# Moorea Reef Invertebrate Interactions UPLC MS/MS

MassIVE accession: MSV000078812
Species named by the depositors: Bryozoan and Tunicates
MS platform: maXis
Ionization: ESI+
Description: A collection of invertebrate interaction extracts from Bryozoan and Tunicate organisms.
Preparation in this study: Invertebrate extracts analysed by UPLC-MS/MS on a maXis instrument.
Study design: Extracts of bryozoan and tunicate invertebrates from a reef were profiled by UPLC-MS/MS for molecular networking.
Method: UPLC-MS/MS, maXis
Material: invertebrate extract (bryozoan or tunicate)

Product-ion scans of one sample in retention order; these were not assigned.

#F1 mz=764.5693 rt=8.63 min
(81.025, 121); (118.051, 121); (184.073, 999); (185.073, 174); (259.160, 109); (387.291, 238); (403.244, 117); (577.552, 111); (762.594, 163); (762.612, 149)

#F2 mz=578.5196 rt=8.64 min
(135.081, 79); (148.009, 81); (159.078, 98); (169.103, 78); (219.113, 70); (300.289, 999); (301.289, 286); (545.770, 75); (574.077, 82); (576.880, 75)

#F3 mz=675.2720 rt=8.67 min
(145.101, 337); (162.030, 620); (388.198, 455); (407.153, 349); (515.456, 360); (516.478, 360); (520.503, 526); (522.522, 999); (536.451, 360); (537.479, 372)

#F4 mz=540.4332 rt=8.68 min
(143.829, 494); (220.053, 391); (256.260, 999); (286.269, 422); (300.888, 453); (319.135, 453); (329.342, 474); (333.702, 443); (428.169, 391); (504.310, 422)

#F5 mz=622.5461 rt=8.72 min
(151.148, 282); (245.152, 319); (292.230, 277); (316.277, 246); (344.319, 418); (456.499, 350); (619.381, 251); (620.093, 272); (620.412, 999); (620.906, 664)

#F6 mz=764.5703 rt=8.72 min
(171.116, 69); (184.073, 999); (185.074, 95); (288.923, 93); (383.254, 90); (578.553, 85); (625.523, 160); (625.585, 69); (626.525, 109); (627.602, 101)

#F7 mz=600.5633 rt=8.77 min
(238.188, 300); (311.197, 295); (317.205, 284); (329.241, 529); (342.302, 284); (404.331, 295); (534.473, 377); (539.520, 513); (598.393, 999); (598.906, 715)

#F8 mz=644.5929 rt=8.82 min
(164.921, 851); (226.951, 870); (256.274, 980); (280.154, 870); (312.332, 851); (316.296, 999); (320.213, 888); (333.227, 925); (359.255, 999); (377.049, 851)

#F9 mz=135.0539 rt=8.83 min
(109.079, 155); (120.080, 490); (121.088, 999); (121.120, 233); (122.092, 267)

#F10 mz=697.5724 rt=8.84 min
(154.061, 143); (184.071, 133); (257.246, 146); (325.274, 248); (528.513, 161); (540.499, 146); (544.475, 133); (546.520, 204); (558.518, 999); (559.525, 319)

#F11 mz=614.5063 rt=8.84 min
(234.032, 150); (256.261, 174); (284.291, 179); (311.292, 999); (312.292, 388); (312.322, 326); (329.237, 265); (330.240, 172); (612.586, 479); (614.498, 994)

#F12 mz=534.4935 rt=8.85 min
(151.037, 144); (228.232, 185); (256.262, 999); (309.280, 358); (329.241, 242); (330.241, 166); (365.407, 149); (460.267, 157); (532.353, 198); (532.859, 293)
